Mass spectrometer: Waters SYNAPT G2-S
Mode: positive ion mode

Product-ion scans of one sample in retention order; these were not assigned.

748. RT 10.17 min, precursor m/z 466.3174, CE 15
158.9207 8110, 201.8622 7026, 216.8345 4323
218.8393 7294, 302.0643 5136, 363.2674 5136
423.1888 9999, 427.1984 5405, 466.3235 4055

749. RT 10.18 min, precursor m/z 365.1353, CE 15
104.0479 6469, 149.0271 7646, 184.8863 5292
186.2213 7646, 186.9096 4118, 197.0962 6469
241.0491 9999, 308.1899 5585, 324.2180 6469
365.1341 5000

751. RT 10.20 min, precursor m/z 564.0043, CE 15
124.9264 7797, 214.8069 7287, 345.0075 9319
362.1683 7705, 368.1651 7287, 420.7059 9999
463.1863 7960, 476.5478 8470, 544.0182 7457
547.7007 8300

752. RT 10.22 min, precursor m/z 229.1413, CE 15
110.0599 6498, 173.0825 7997, 173.1010 6000
174.1039 7001, 177.0892 7485, 185.1077 6747
187.1277 9501, 190.0993 7499, 202.1229 9999
222.7819 9999

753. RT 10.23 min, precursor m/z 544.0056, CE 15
148.9642 7501, 220.0177 4791, 267.9339 6249
280.9629 5208, 319.0250 4791, 385.9542 5208
460.1285 4791, 489.5309 9583, 501.0339 5832
509.3367 9999

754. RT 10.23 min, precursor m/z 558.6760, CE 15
194.8481 4892, 223.1400 4680, 257.9572 5319
303.1074 4467, 305.1305 7445, 312.8867 9999
346.7560 4892, 366.9662 9359, 388.0290 4680
558.6754 9574

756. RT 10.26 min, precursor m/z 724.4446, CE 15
133.9404 411, 290.3159 526, 391.8278 307
399.4260 469, 546.9337 376, 564.0002 292
573.4421 307, 672.1373 307, 694.4495 359
724.4454 9999

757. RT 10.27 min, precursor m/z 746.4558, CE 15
144.9264 3462, 146.9230 3174, 463.7532 3269
506.4123 3462, 507.8615 3845, 527.5256 4519
677.7798 3269, 703.9317 3845, 703.9436 3174
746.4519 9999

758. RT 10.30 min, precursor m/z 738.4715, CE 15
122.9235 3437, 180.9903 3906, 222.9712 5781
300.7976 5156, 416.8930 3906, 624.6622 4843
648.7168 9999, 670.1351 5624, 671.4525 5468
691.5142 3593

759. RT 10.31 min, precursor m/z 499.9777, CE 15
114.8938 4628, 154.9691 4628, 158.9666 7221
234.8082 2964, 234.8357 8520, 263.1042 9999
287.2326 4074, 325.0979 5927, 327.9695 2964
367.7976 4074

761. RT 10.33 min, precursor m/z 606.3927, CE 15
144.8582 101, 317.6854 103, 345.3231 92
365.4158 122, 415.6706 98, 422.3595 89
425.0068 106, 525.3447 86, 586.7493 88
606.3942 9999

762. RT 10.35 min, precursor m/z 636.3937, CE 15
274.1396 5112, 381.1619 4885, 394.2718 5000
540.3628 4772, 592.8634 5454, 606.3878 9887
606.4034 3808, 606.8899 4658, 611.2571 9999
636.3945 5190

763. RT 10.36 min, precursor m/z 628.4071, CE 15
106.9507 8209, 133.0163 9999, 216.8382 6926
390.0400 7948, 427.5032 9745, 539.4599 8463
551.3077 8717, 593.3698 7694, 594.3724 7694
628.4030 8501

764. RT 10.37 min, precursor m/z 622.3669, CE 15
122.9258 4814, 175.1483 9999, 216.8357 5185
297.2412 5925, 384.8430 5185, 406.2984 5000
418.8223 5555, 571.3407 5555, 595.8618 6296
607.7979 7224

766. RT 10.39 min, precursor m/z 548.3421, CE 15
202.9944 1289, 237.0782 904, 275.6942 1155
312.6780 1000, 316.2375 1000, 458.9038 846
500.3177 1135, 518.3420 4411, 525.8828 846
548.3391 9999

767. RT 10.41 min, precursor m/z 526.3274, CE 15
112.8963 3378, 150.9804 3523, 212.8670 3378
244.8816 4404, 287.1511 4112, 343.2227 3817
392.9370 4112, 430.3459 3231, 474.3080 4112
526.3271 9999

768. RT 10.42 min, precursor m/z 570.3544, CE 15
155.1529 5654, 195.9951 3261, 226.0363 6303
227.2009 9999, 300.7970 5000, 301.0288 3913
376.7415 4348, 387.1975 5219, 499.0798 3261
538.7714 3261

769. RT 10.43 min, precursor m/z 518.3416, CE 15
106.9518 980, 225.1171 1106, 233.1760 821
311.2240 790, 339.8831 885, 428.7684 790
449.1642 885, 500.5068 853, 518.3397 9999
518.3469 3552

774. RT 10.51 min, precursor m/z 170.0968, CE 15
106.0554 3056, 132.0622 2639, 152.0631 9999
154.0659 3196, 157.0880 2917, 158.0965 5695
167.0712 2084, 168.0830 4167

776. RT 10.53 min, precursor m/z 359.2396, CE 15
167.1705 818, 201.8248 777, 231.0636 757
253.2205 736, 261.0065 1104, 274.2698 716
294.8874 859, 339.9503 716, 354.7395 981
359.2386 9999

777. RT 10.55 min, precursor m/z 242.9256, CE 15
148.9111 9999, 162.0986 5769, 188.1373 7694
189.1150 5769, 199.1326 6921, 200.0597 8460
200.1319 7694, 213.1154 7305, 216.1362 8843
229.0844 5769

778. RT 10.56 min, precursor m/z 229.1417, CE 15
129.0511 6772, 134.0937 4838, 143.0933 9999
170.0741 4838, 173.1074 7416, 174.1234 7094

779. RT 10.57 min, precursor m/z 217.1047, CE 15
128.8977 4150, 130.0659 4716, 136.0887 6039
144.0789 9999, 147.0951 5463, 149.1047 5473
150.1056 5849, 175.0974 4150, 177.1128 4340
186.1245 4904

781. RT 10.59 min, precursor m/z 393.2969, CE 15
103.8968 1568, 152.1995 1839, 193.9731 1648
239.9146 1800, 301.8104 1648, 303.8451 1302
324.0521 1992, 346.1447 1341, 372.8879 1532
393.2989 9999

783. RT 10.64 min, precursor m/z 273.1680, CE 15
154.0812 6586, 160.0908 7073, 167.0872 5364
180.0789 9265, 213.0217 6339, 224.0919 5120
229.1282 6098, 231.1646 4389, 236.1555 4876
273.1680 9999

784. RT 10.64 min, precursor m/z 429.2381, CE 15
109.0998 4660, 154.9668 4995, 197.1929 4475
227.0758 8573, 259.0895 7084, 283.2632 3916
295.2292 6523, 311.2855 5195, 311.2943 9999
383.6603 3542

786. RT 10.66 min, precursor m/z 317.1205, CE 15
122.1420 4848, 140.0285 4545, 148.1840 4697
193.1367 5000, 207.9878 4848, 229.8774 4697
232.8996 6513, 282.1306 6362, 305.7484 5151
317.1219 9999

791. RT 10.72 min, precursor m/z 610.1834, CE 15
147.0658 2181, 221.0846 6386, 266.9992 9999
281.0501 6655, 326.9639 1731, 355.0676 9081
355.0742 4155, 356.0703 7035, 357.0674 3095
400.9846 3547

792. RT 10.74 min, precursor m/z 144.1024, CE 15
105.8811 1649, 105.9544 3532, 106.0139 1649
115.0560 5180, 124.8854 2590, 132.0701 3886
144.0996 1415, 144.1046 9999

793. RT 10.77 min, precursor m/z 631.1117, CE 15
226.9093 446, 232.9628 400, 278.0581 400
361.0182 423, 479.0632 389, 521.1992 423
522.6777 514, 612.2861 469, 627.7557 389
631.1128 9999

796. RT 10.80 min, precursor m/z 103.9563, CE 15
101.3838 9999

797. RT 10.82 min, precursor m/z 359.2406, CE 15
121.0918 538, 173.2178 377, 247.1353 431
268.3017 861, 288.1992 511, 288.7123 673
293.1771 646, 359.2421 9999

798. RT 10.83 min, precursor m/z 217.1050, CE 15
108.0658 5414, 108.0826 4375, 130.1527 3542
133.0783 3542, 133.1019 7084, 146.0913 4167
148.0720 8539, 160.0881 9999, 174.0373 5000
176.1067 8124

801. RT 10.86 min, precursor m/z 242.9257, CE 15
104.0521 5375, 143.0388 4624, 160.0848 3874
164.9443 3982, 167.0716 6122, 169.0138 9999
184.0878 5497, 197.0154 6000, 223.9027 4875
225.9940 4875

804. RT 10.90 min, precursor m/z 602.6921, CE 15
122.9253 6459, 219.0010 8749, 254.8696 3957
264.0198 4792, 291.2864 3957, 312.2118 9999
325.7349 4582, 382.8907 6459, 405.7132 3957
467.0066 5414

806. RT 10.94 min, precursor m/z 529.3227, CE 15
156.0642 6000, 174.9361 8920, 302.8311 8305
356.7314 6923, 409.8792 6923, 412.1878 7231
459.4775 6000, 507.1941 9999, 508.6656 6616
509.6567 6308

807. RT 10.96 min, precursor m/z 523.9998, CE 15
122.9239 3318, 163.1110 1982, 256.8471 2322
296.6907 2057, 478.4963 2854, 499.1486 2256
500.0841 2455, 502.2629 2986, 515.1185 2654
524.0005 9999

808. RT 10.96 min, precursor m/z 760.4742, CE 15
310.7012 849, 431.0883 727, 516.8202 929
601.8734 949, 639.6842 990, 713.1166 1191
722.1065 747, 730.4778 1333, 731.9656 808
760.4708 9999

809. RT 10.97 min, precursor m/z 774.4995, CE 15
320.8015 3147, 547.9518 2964, 583.3984 2964
604.7267 5000, 709.4639 4443, 730.9770 3239
731.4673 2500, 732.4965 3147, 738.4828 4907
774.4941 9999

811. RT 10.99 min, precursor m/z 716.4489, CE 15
264.1110 553, 359.6974 579, 378.8986 535
407.6766 642, 502.1268 544, 521.6019 508
653.8014 499, 686.4446 963, 698.8688 508
716.4511 9999

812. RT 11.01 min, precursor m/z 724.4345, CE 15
166.9498 3252, 327.9013 2893, 368.1586 3035
443.1165 2674, 445.3166 3252, 465.5003 3035
685.4293 4264, 686.4438 4481, 694.9390 2893
724.4273 9999

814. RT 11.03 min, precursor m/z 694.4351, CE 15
451.8513 774, 464.3091 774, 467.0823 669
578.8597 900, 638.7622 628, 659.9012 837
664.4291 1025, 673.4604 774, 680.8320 1675
694.4353 9999

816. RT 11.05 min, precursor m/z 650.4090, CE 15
125.9624 351, 150.1711 462, 243.9285 365
262.3271 351, 383.1796 358, 455.2878 351
527.2170 358, 539.8428 524, 621.5510 406
650.4117 9999

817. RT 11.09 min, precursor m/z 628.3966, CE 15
158.9640 629, 164.9303 800, 368.3508 1114
388.0446 972, 491.1806 771, 495.6692 686
505.2671 857, 560.7878 829, 598.9004 943
628.3955 9999

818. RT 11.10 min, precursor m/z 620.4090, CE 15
267.1000 4693, 289.1249 4489, 364.1773 4489
417.0594 4489, 524.9314 5102, 585.5275 6940
586.8607 4489, 596.5264 9999, 607.9230 5919
620.4125 4897

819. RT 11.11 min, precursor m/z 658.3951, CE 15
150.9800 4726, 196.0392 3620, 211.9732 2727
298.2160 9999, 302.7957 4545, 381.8792 6181
545.9193 4726, 595.4003 5634

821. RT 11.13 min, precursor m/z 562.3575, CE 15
122.9236 1344, 154.8962 1765, 165.8165 1348
253.1541 1544, 273.8995 1323, 343.3296 1348
384.7547 1789, 414.4760 1495, 465.4985 1348
562.3585 9999

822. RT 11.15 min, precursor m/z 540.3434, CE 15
132.9482 1598, 197.1626 2990, 271.1481 1340
317.3916 1340, 354.1720 1134, 396.7733 2268
403.1285 1083, 445.4228 1700, 506.2429 1855
540.3438 9999

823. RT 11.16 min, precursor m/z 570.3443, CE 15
236.0568 5654, 284.8228 9999, 362.7188 6523
418.0649 5000, 444.9200 5000, 503.5548 6738
518.9447 7607, 533.0759 4782, 541.1333 4782
554.1383 5000

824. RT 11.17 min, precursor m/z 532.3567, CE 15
122.9266 534, 124.9258 674, 163.1946 724
164.9116 1180, 277.7870 1321, 281.0589 983
299.7718 674, 314.8540 731, 368.9850 843
532.3571 9999

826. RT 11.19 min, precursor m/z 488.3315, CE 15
121.1168 850, 264.2363 768, 305.9368 817
327.2568 784, 331.7067 833, 354.0630 833
368.7037 735, 385.7270 947, 419.9893 997
488.3307 9999

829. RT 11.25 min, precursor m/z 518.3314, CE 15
112.8572 3674, 112.8943 3867, 120.9851 3261
178.9696 5869, 183.0721 5000, 186.9126 3479
255.2323 9999

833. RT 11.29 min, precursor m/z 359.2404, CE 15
107.0843 1025, 267.0617 671, 267.1325 710
292.8297 947, 302.1600 710, 313.1966 660
313.2041 1360, 334.8956 1460, 343.3260 1263
359.2391 9999

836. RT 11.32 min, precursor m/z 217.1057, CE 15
120.0809 8778, 120.9658 9267, 143.8675 9755
161.1101 7074, 175.0882 6830, 176.0967 7319
176.1221 8534, 184.0997 7074, 185.2164 9999
217.1033 8046

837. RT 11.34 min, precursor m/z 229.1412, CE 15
109.0792 8271, 130.9655 7885, 143.0888 7690
148.0858 9809, 158.0968 6152, 170.9258 5385
181.1015 5000, 188.1196 9999, 201.0759 7690
229.1388 7309

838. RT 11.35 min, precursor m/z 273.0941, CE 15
131.0730 2697, 133.0789 2459, 171.0859 1666
176.1047 3889, 178.0878 3491, 202.0800 3174
213.1075 1666, 215.1146 1666, 257.2032 2301
273.0953 9999

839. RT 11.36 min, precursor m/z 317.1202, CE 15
137.0867 4481, 148.1153 2100, 207.1335 2100
216.0999 4619, 226.2192 6162, 230.0728 3500
262.1754 3360, 284.2019 7143, 285.1255 3500
317.1191 9999

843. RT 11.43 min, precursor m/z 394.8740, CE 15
134.0974 1407, 184.0688 2281, 190.1612 2551
241.7935 1276, 242.2199 1410, 292.1693 2013
295.0326 2080, 349.2303 1410, 357.1477 9999
362.3027 1410

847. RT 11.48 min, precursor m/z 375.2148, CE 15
106.9499 3999, 163.0358 8500, 167.0751 4499
172.0880 4189, 229.2312 6249, 255.2302 5248
269.0203 3999, 342.0523 5497, 361.1847 7499
375.2163 9999

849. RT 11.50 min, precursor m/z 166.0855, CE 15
110.0424 1584, 115.0549 1550, 126.0546 2871
141.0671 1584, 151.0580 1387, 152.0536 1485
152.0645 9999

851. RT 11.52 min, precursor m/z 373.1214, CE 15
129.8866 6718, 135.0817 6118, 157.8150 5224
173.0957 5820, 196.0327 5371, 231.7517 5371
240.0545 9999, 315.2667 9999, 318.8692 5522
364.3370 7162

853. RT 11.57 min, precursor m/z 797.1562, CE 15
139.9161 6977, 148.9638 9999, 227.2015 8671
247.8887 8603, 288.9542 5815, 320.9527 7206
323.9236 5815, 358.9494 6044, 464.8555 6044
663.9083 6742

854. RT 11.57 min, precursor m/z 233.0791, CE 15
106.0733 7143, 118.0652 3928, 130.0674 7499
132.0803 3928, 146.1032 5537, 149.0949 7499
169.0662 5000, 200.0818 6249, 204.1402 3571
209.1911 9999

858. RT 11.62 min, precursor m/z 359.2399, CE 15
224.0219 1082, 242.1075 540, 266.1510 541
298.6880 676, 303.1905 433, 315.1414 812
332.1807 974, 342.2682 433, 359.2378 9999

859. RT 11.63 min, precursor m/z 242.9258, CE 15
124.0878 4416, 134.0748 6528, 142.0803 2639
149.1248 5414, 172.0851 4306, 185.1213 4306
187.1265 4860, 188.1220 9999, 199.0899 4721
202.1451 3889

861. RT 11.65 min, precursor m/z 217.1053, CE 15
142.1881 6313, 145.0875 2946, 151.8148 3999
161.1408 6313, 179.0814 2942, 198.0877 3369
200.0561 3264, 202.0737 2737, 205.0930 3156
217.1052 9999

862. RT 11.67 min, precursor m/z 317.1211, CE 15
151.1265 3554, 193.8669 5112, 217.0166 5331
249.0959 9999, 271.1192 4221, 278.0336 6000
317.1195 7333

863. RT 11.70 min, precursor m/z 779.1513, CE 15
122.9246 2336, 342.8648 1487, 371.1234 1317
373.1149 1444, 439.1541 1444, 440.8817 1274
509.0873 1614, 514.8701 1317, 632.7493 2081
779.1483 9999

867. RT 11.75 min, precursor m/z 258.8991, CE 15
105.0715 5624, 136.0505 5624, 174.0689 9999
178.1000 7084, 179.1188 5209, 199.0807 3957
216.1258 6874, 220.1021 7709, 221.1670 5248
229.1369 6459

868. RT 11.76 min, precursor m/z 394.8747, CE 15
144.0916 3376, 217.0294 3376, 275.2591 4660
357.1461 9999, 357.1544 8676, 364.2923 3696
367.7703 3537, 368.3773 5463, 382.2763 3376
388.2377 3376

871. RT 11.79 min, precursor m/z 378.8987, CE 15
110.9381 4736, 155.2048 4604, 179.0460 5000
231.2212 5922, 270.0229 5790, 291.2264 4604
292.8994 9999, 304.2835 4604, 318.3228 5000
356.6836 5131

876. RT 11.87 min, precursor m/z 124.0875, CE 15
102.9711 926, 104.8663 879, 109.0408 695
110.1180 695, 115.0737 695, 117.8368 879
124.0890 9999

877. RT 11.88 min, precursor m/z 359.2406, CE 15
133.0204 484, 133.1378 258, 175.9888 323
232.9425 274, 240.2621 242, 240.9642 290
282.8999 242, 301.0956 274, 356.1349 307
359.2419 9999

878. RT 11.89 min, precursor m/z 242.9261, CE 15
134.0972 7499, 139.0589 5834, 143.0728 5546
146.0737 5829, 159.0179 6386, 161.1073 6664
172.0961 9999, 175.0852 7778, 184.0848 5468
186.1052 6113

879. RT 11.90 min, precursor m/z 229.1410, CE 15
131.0866 4772, 144.0775 6137, 145.0788 9999
158.0999 5454, 172.0764 4772, 172.1108 6816
186.0882 7499, 197.0472 6591, 214.1348 7045
229.1418 5908

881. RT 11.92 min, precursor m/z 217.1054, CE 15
107.0983 3457, 126.1036 3828, 129.1430 4938
134.9985 5678, 149.0851 4074, 162.8305 4443
167.8769 3703, 169.1725 4443, 203.1279 4321
215.1201 9999

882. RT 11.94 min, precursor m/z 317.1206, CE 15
173.0983 7294, 230.1301 9730, 234.1867 9189
249.9953 5673, 266.1687 5405, 276.1299 9999
277.0640 6757, 288.1626 9730, 297.3543 8110
308.7990 6484

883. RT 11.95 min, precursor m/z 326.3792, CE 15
169.0672 5102, 186.2238 7348, 187.2265 9999
215.8876 3264, 252.1282 5712, 270.7485 6528
274.0021 5507, 286.0973 4082, 286.1126 4694
326.3744 7348

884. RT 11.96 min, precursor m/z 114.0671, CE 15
104.2135 9999

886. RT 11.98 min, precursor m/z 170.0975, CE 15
101.0945 9428, 143.8701 7992, 152.0613 6762
154.9321 7377, 155.8196 6557, 156.9801 5942
157.0867 6557, 161.1896 7172, 162.9992 5126
170.0978 9999

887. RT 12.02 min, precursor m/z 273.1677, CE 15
130.0635 3603, 165.0691 1511, 176.1482 1628
188.0648 1395, 192.1782 1802, 193.1695 2500
200.1369 1454, 215.0353 1279, 237.8055 1628
273.1661 9999

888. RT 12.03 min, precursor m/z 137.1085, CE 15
123.0787 9999, 137.1105 6562

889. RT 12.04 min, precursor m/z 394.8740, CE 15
122.9240 7690, 134.0964 9999, 138.0584 3383
215.1263 3230, 271.1666 7231, 299.2381 3383
322.3336 2922, 353.1581 2922, 357.1397 3691

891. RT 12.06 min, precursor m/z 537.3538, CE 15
145.1850 5200, 200.0549 4985, 247.7707 5200
282.0516 9999, 323.0469 5634, 329.9997 5527
385.7949 7475, 446.2275 5634, 453.2883 5200
512.1473 5961

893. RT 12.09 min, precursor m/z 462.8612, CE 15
114.8910 4126, 124.9281 4443, 135.0049 8730
142.1163 5239, 188.0332 4602, 198.2026 7778
233.9046 9999, 270.2440 4126, 314.0686 4126
451.4391 7299

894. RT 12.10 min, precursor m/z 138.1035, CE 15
108.0790 9999

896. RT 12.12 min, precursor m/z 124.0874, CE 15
104.0529 2258, 112.0094 1177, 112.0464 1177
116.1193 1633, 121.8592 2510, 124.0898 9999

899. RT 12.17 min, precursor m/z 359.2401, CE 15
165.0650 522, 222.0869 451, 226.9110 380
231.0416 618, 234.9750 688, 249.1166 760
277.0344 451, 291.0605 522, 317.1872 807
359.2390 9999

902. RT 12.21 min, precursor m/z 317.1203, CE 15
132.9835 2025, 164.9303 1462, 199.1358 2154
232.9429 1416, 252.0553 1723, 255.1172 2278
284.1530 1600, 295.9200 2215, 301.2299 1354
317.1245 9999

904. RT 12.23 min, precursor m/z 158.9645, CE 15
115.0573 5605, 121.0745 5650, 124.0067 4128
130.0627 9999, 146.0738 5432

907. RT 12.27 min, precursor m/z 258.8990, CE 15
144.0836 6664, 166.1209 6664, 167.7943 8959
172.1250 5414, 174.1120 5000, 175.1093 9999
202.1325 6039, 203.1184 5834, 212.1406 5414
212.9245 8334

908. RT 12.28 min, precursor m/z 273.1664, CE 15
132.1028 1886, 165.0712 4428, 170.0719 1722
173.0984 2214, 174.0999 2459, 174.1251 2049
202.1666 1557, 215.1339 4345, 216.1448 1886
273.1699 9999

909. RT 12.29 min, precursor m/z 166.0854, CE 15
112.0788 9999, 126.1097 4531, 127.0558 3437
128.0596 3593, 143.0873 8905, 148.1098 3593
150.0308 4531, 152.0641 4843, 154.0578 7031
166.0816 8749

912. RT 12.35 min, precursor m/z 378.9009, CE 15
160.0743 5317, 185.1996 9999, 200.9294 4680
247.0291 4680, 269.0458 6806, 293.1971 6171
295.1538 5107, 336.1717 5532, 347.0820 6381
377.3276 4892

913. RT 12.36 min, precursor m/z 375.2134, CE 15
164.9559 5613, 198.1029 9999, 200.0695 3658
202.1045 4392, 247.1186 9024

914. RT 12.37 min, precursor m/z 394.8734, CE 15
109.9163 6337, 152.1564 2076, 154.9724 3169
217.8399 1531, 281.2150 2186, 338.1440 2514
350.3538 2732, 357.1461 9999, 357.1535 2254
357.3236 1968

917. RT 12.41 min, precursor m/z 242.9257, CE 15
106.0668 8061, 117.9665 7382, 118.0659 5478
121.9692 4047, 136.0862 6659, 163.1848 5239
202.0289 6664, 220.9004 8808, 227.1167 9999
228.1907 4523

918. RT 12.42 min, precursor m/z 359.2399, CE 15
112.8966 721, 173.9732 684, 219.1285 774
249.1081 1367, 271.0141 865, 285.2439 865
359.2402 9999

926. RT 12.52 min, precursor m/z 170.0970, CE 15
107.0627 2868, 118.0870 3125, 129.0671 2086
129.9523 2217, 134.0859 4043, 143.0702 6742
143.0753 4316, 156.0833 2217, 167.0010 4172
170.0952 9999

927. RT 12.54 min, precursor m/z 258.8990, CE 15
122.0631 5414, 122.9234 4306, 123.0910 9999
167.0695 5414, 184.1078 3332, 189.0902 9999
194.1160 8310, 202.1323 6039, 217.1097 6459
217.1352 5834

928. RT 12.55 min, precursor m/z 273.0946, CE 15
115.0587 3090, 116.9645 3637, 118.0633 5638
141.0656 7090, 150.1015 4729, 152.0203 3456
228.1252 3819, 231.1380 5817, 236.1892 4547
244.2065 9999

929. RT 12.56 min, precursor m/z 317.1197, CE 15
112.9594 3418, 148.1123 7763, 151.1249 5278
158.0840 2795, 176.1074 2485, 198.0935 2639
206.1689 2639, 224.2358 3105, 234.0036 3881
317.1224 9999

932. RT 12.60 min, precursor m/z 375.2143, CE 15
114.8932 4807, 242.0463 8075, 290.1193 4231
296.9146 9999, 302.1903 3462, 357.0013 3462
359.8479 3462

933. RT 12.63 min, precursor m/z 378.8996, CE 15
167.1182 4038, 171.9427 9999, 172.0738 3654
181.0601 5576, 195.0024 3076, 196.0085 5761
301.0099 3845, 323.2076 2885, 346.2315 4423
352.0652 2693

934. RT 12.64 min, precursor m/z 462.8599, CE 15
106.9521 4782, 122.9238 9999, 122.9277 2734
177.0107 2207, 240.8780 2820, 277.0785 3310
306.1467 2820, 311.0842 3188, 355.0794 2207
417.8768 2330

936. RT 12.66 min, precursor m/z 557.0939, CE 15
156.1099 1070, 275.9564 1114, 389.0878 1114
393.6503 1333, 461.9064 1180, 467.2235 1333
468.0328 1311, 492.4026 1376, 525.1361 1180
557.0922 9999

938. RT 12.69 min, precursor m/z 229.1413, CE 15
123.0908 4948, 142.0854 4809, 146.0844 4980
148.0352 4121, 187.0858 4465, 188.1208 6699
189.1112 9999, 190.1204 4294, 203.0906 4809
229.1447 4270

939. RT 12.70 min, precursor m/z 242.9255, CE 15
114.9609 5800, 129.0707 9999, 130.0675 6000
147.0723 6000, 159.0803 5800, 186.1048 7797
188.0790 4799, 194.0791 4599, 224.1665 6401
228.1353 5000

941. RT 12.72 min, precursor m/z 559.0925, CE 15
209.7756 3247, 255.0916 4331, 283.9121 3171
433.4101 4021, 456.3277 3247, 460.3657 5956
506.7142 3942, 517.9057 5024, 553.3776 3403
559.0925 9999

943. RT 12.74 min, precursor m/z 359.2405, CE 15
113.0695 1000, 226.1216 772, 272.1569 915
305.1686 715, 315.1407 715, 340.7597 1143
347.8423 857, 356.7989 1315, 356.8630 1029
359.2419 9999

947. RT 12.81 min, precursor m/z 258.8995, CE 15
121.0649 5385, 126.0722 9999, 144.0810 4038
145.0744 5385, 150.0773 7690, 161.0909 4614
202.0766 5000, 205.1177 5771, 216.8309 5000
228.8391 5190

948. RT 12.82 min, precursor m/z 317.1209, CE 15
124.0886 3669, 134.0212 2683, 134.0946 2683
188.0604 2541, 199.1385 4658, 260.0933 2822
279.2986 2822, 311.0805 3952, 311.9639 4377
317.1169 9999

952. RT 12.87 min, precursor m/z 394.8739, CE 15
122.9235 4211, 148.9766 4211, 153.9850 3684
231.1689 6313, 268.8958 6054, 273.2503 5263
309.3329 8944, 351.4117 9999, 372.9798 5263
373.6871 3684

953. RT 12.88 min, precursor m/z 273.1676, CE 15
155.0840 2641, 157.0881 2075, 161.1227 1887
166.0633 3679, 173.1183 2737, 183.1343 5756
196.1147 1981, 217.1210 3020, 245.1399 2641
273.1663 9999

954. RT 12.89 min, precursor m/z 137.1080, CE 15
122.0630 4847, 134.6522 9999, 137.1046 7876

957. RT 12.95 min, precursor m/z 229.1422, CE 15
107.9831 5190, 133.0879 9999, 135.0988 5761
148.0748 4038, 162.0881 5385, 174.1055 6537
174.1254 6347, 185.1094 6332, 187.1044 9037
217.0854 4614

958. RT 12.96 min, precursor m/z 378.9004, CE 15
220.1086 6088, 226.9109 4130, 234.1514 3479
235.8200 3044, 263.1042 6738, 317.2018 9999
361.1480 4130, 364.2352 5654, 365.3192 8910

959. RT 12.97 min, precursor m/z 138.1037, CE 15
138.1004 5126, 138.1050 9999
